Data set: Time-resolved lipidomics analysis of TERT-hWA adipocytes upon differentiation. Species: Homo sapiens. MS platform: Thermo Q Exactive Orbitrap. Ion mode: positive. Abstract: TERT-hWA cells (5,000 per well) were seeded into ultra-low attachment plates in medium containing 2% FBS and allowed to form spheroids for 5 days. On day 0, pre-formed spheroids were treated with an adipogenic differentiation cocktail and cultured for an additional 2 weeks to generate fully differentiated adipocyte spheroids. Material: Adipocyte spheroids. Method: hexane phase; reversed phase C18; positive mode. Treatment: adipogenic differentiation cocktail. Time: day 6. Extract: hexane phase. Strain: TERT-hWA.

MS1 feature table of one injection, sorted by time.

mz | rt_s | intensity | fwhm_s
684.8039 | 1127 | 7.9e4 | 577
972.8022 | 1127 | 6.9e4 | 11
376.0604 | 1127 | 4.6e4 | 30
272.2225 | 1127 | 4.6e4 | 19
258.1705 | 1127 | 4.2e4 | 19
265.1423 | 1127 | 4.2e4 | 19
946.7862 | 1130 | 1.2e5 | 37
879.6861 | 1130 | 6.3e4 | 16
293.1734 | 1130 | 5.2e4 | 375
271.0331 | 1130 | 5.2e4 | 32
283.1513 | 1130 | 4.7e4 | 40
702.8644 | 1132 | 2.1e5 | 899
863.7112 | 1132 | 2.1e5 | 24
780.7090 | 1132 | 1.7e5 | 38
1156.8355 | 1132 | 6.3e4 | 13
427.8470 | 1132 | 6.0e4 | 498
295.2120 | 1132 | 5.1e4 | 81
391.1075 | 1132 | 5.0e4 | 43
567.8926 | 1132 | 4.5e4 | 19
570.4373 | 1135 | 1.7e5 | 46
785.6639 | 1135 | 1.2e5 | 19
828.8103 | 1135 | 1.0e5 | 606
389.2543 | 1135 | 6.0e4 | 73
538.8003 | 1135 | 5.2e4 | 48
959.7473 | 1138 | 1.7e5 | 11
975.7205 | 1138 | 1.7e5 | 11
385.2355 | 1138 | 4.5e4 | 37
402.8249 | 1140 | 6.1e4 | 46
499.9052 | 1140 | 5.7e4 | 501
332.9992 | 1140 | 5.4e4 | 29
377.3267 | 1140 | 5.3e4 | 289
283.2263 | 1140 | 4.7e4 | 27
1128.8033 | 1143 | 2.4e5 | 16
787.8413 | 1143 | 4.8e4 | 13
892.6881 | 1146 | 2.0e5 | 51
955.7587 | 1146 | 8.1e4 | 27
754.6932 | 1146 | 6.9e4 | 32
420.9686 | 1146 | 5.8e4 | 138
400.2333 | 1146 | 5.6e4 | 30
460.3061 | 1146 | 5.3e4 | 54
429.3190 | 1146 | 4.8e4 | 24
909.6692 | 1148 | 1.2e5 | 16
987.6820 | 1148 | 1.1e5 | 11
560.4237 | 1148 | 9.9e4 | 382
1055.6723 | 1148 | 9.7e4 | 13
962.8393 | 1148 | 8.3e4 | 11
575.5039 | 1151 | 1.8e5 | 19
846.8636 | 1151 | 1.2e5 | 11
936.6906 | 1151 | 7.5e4 | 11
465.3775 | 1151 | 6.2e4 | 186
563.3697 | 1151 | 5.5e4 | 24
371.1015 | 1151 | 5.3e4 | 70
326.2689 | 1151 | 4.2e4 | 27
762.8210 | 1154 | 4.8e4 | 19
821.6784 | 1159 | 2.4e5 | 14
863.7902 | 1159 | 2.4e5 | 19
547.4723 | 1159 | 2.3e5 | 19
883.6535 | 1159 | 2.2e5 | 14
1029.6580 | 1159 | 1.3e5 | 11
961.6659 | 1159 | 1.2e5 | 16
821.8468 | 1159 | 1.0e5 | 11
889.7251 | 1159 | 8.9e4 | 49
945.7121 | 1159 | 7.0e4 | 16
355.2893 | 1159 | 6.6e4 | 19
751.5625 | 1159 | 6.5e4 | 35
702.5367 | 1159 | 5.3e4 | 73
910.6704 | 1162 | 1.1e5 | 22
956.8664 | 1162 | 9.4e4 | 25
959.7911 | 1162 | 8.3e4 | 14
521.4571 | 1162 | 7.5e4 | 14
646.4592 | 1162 | 6.6e4 | 38
557.4461 | 1162 | 5.9e4 | 27
700.6285 | 1165 | 2.4e5 | 19
878.8163 | 1165 | 1.9e5 | 16
285.2983 | 1165 | 6.2e4 | 333
422.2904 | 1165 | 5.2e4 | 30
368.2920 | 1165 | 4.7e4 | 41
705.5829 | 1168 | 1.2e5 | 22
936.8019 | 1168 | 9.6e4 | 24
289.1413 | 1168 | 5.3e4 | 46
615.4882 | 1168 | 5.3e4 | 81
723.6629 | 1170 | 1.5e5 | 16
290.2845 | 1170 | 6.8e4 | 609
728.6182 | 1170 | 5.1e4 | 11
896.7042 | 1170 | 5.0e4 | 14
381.3408 | 1170 | 5.0e4 | 43
953.7581 | 1173 | 2.4e5 | 22
910.7858 | 1173 | 1.9e5 | 38
974.8148 | 1173 | 1.4e5 | 52
377.3267 | 1173 | 6.8e4 | 218
709.5151 | 1173 | 6.5e4 | 51
563.3708 | 1173 | 5.6e4 | 27
272.2586 | 1173 | 5.1e4 | 19
787.8425 | 1173 | 5.1e4 | 19
915.7428 | 1176 | 8.8e4 | 27
969.7330 | 1176 | 8.1e4 | 13
271.2270 | 1176 | 4.3e4 | 24
470.8126 | 1178 | 5.8e4 | 46
400.8278 | 1181 | 6.8e4 | 46
818.7811 | 1181 | 6.8e4 | 59
362.7594 | 1181 | 5.2e4 | 27
288.1807 | 1181 | 5.1e4 | 19
322.2227 | 1181 | 4.7e4 | 22
943.7163 | 1184 | 1.9e5 | 16
276.8787 | 1184 | 6.0e4 | 48
310.9132 | 1184 | 5.6e4 | 40
293.1736 | 1184 | 5.3e4 | 43
391.1075 | 1184 | 5.0e4 | 32
337.2353 | 1184 | 4.6e4 | 24
393.2979 | 1187 | 1.6e5 | 48
422.3268 | 1187 | 8.4e4 | 563
415.2725 | 1187 | 6.2e4 | 43
468.8156 | 1187 | 6.2e4 | 40
299.1469 | 1187 | 5.9e4 | 38
460.3064 | 1187 | 5.2e4 | 38
348.9904 | 1189 | 7.9e4 | 48
450.3581 | 1189 | 6.4e4 | 432
271.1155 | 1189 | 6.1e4 | 43
495.8346 | 1189 | 5.6e4 | 38
590.3972 | 1189 | 4.9e4 | 27
359.8592 | 1189 | 4.9e4 | 29
295.2122 | 1189 | 4.9e4 | 19
1187.8851 | 1189 | 4.8e4 | 11
891.7420 | 1192 | 2.1e5 | 35
731.5986 | 1192 | 9.6e4 | 11
732.6013 | 1192 | 8.2e4 | 13
787.6799 | 1192 | 8.0e4 | 29
907.7165 | 1192 | 7.3e4 | 16
481.2849 | 1192 | 7.0e4 | 38
469.3297 | 1192 | 7.0e4 | 48
752.7915 | 1192 | 6.0e4 | 595
349.0603 | 1192 | 5.8e4 | 48
283.1904 | 1192 | 4.2e4 | 16
255.0589 | 1195 | 2.3e5 | 48
971.7479 | 1195 | 2.2e5 | 16
350.9874 | 1195 | 7.7e4 | 40
384.2080 | 1195 | 7.5e4 | 54
331.2231 | 1195 | 6.5e4 | 561
335.1749 | 1195 | 6.4e4 | 32
478.1788 | 1195 | 5.2e4 | 30
476.9048 | 1195 | 4.5e4 | 21
553.4602 | 1197 | 1.9e5 | 40
441.2982 | 1197 | 1.9e5 | 46
332.2063 | 1197 | 7.1e4 | 437
567.3223 | 1197 | 7.0e4 | 51
267.1578 | 1197 | 6.9e4 | 443
402.8248 | 1197 | 6.0e4 | 43
262.1653 | 1197 | 5.5e4 | 27
536.8035 | 1197 | 5.2e4 | 49
257.0998 | 1197 | 4.5e4 | 27
815.7846 | 1200 | 1.1e5 | 13
829.6695 | 1200 | 1.1e5 | 11
311.2563 | 1200 | 6.4e4 | 35
541.4512 | 1200 | 4.8e4 | 19
1128.8022 | 1203 | 9.9e4 | 27
917.7565 | 1203 | 9.7e4 | 27
978.8430 | 1203 | 7.6e4 | 24
954.8387 | 1203 | 6.4e4 | 13
283.1513 | 1203 | 5.2e4 | 21
981.7840 | 1203 | 4.9e4 | 13
332.9159 | 1203 | 4.7e4 | 16
760.8229 | 1205 | 1.5e5 | 960
875.7187 | 1208 | 9.1e4 | 16
930.8463 | 1211 | 2.4e5 | 24
782.7239 | 1211 | 2.0e5 | 22
916.8334 | 1211 | 1.8e5 | 19
976.8318 | 1211 | 1.3e5 | 35
1015.7148 | 1211 | 7.3e4 | 11
838.8390 | 1213 | 9.3e4 | 548
937.6996 | 1213 | 7.6e4 | 13
874.6716 | 1213 | 7.4e4 | 13
915.8195 | 1213 | 6.7e4 | 11
646.4601 | 1213 | 6.5e4 | 140
751.5632 | 1213 | 6.2e4 | 24
874.7158 | 1216 | 1.6e5 | 16
272.2586 | 1216 | 6.2e4 | 32
702.5364 | 1216 | 6.1e4 | 16
274.2014 | 1216 | 6.0e4 | 118
268.1755 | 1216 | 5.5e4 | 38
848.6615 | 1219 | 1.8e5 | 14
268.2121 | 1219 | 1.7e5 | 417
300.2022 | 1219 | 1.2e5 | 1193
938.8157 | 1219 | 1.2e5 | 35
964.8562 | 1219 | 1.0e5 | 14
908.7656 | 1219 | 7.3e4 | 11
400.2977 | 1219 | 6.8e4 | 189
271.2268 | 1219 | 6.8e4 | 24
313.1621 | 1219 | 6.6e4 | 438
603.5355 | 1219 | 6.3e4 | 16
332.0056 | 1219 | 4.9e4 | 65
575.5038 | 1221 | 2.5e5 | 22
911.6838 | 1221 | 1.9e5 | 16
577.5186 | 1221 | 1.4e5 | 16
1057.6875 | 1221 | 1.3e5 | 14
989.6993 | 1221 | 1.3e5 | 14
831.7434 | 1221 | 1.2e5 | 14
938.7021 | 1221 | 1.2e5 | 22
355.2891 | 1221 | 8.8e4 | 16
583.3781 | 1221 | 8.7e4 | 329
252.1808 | 1221 | 6.5e4 | 192
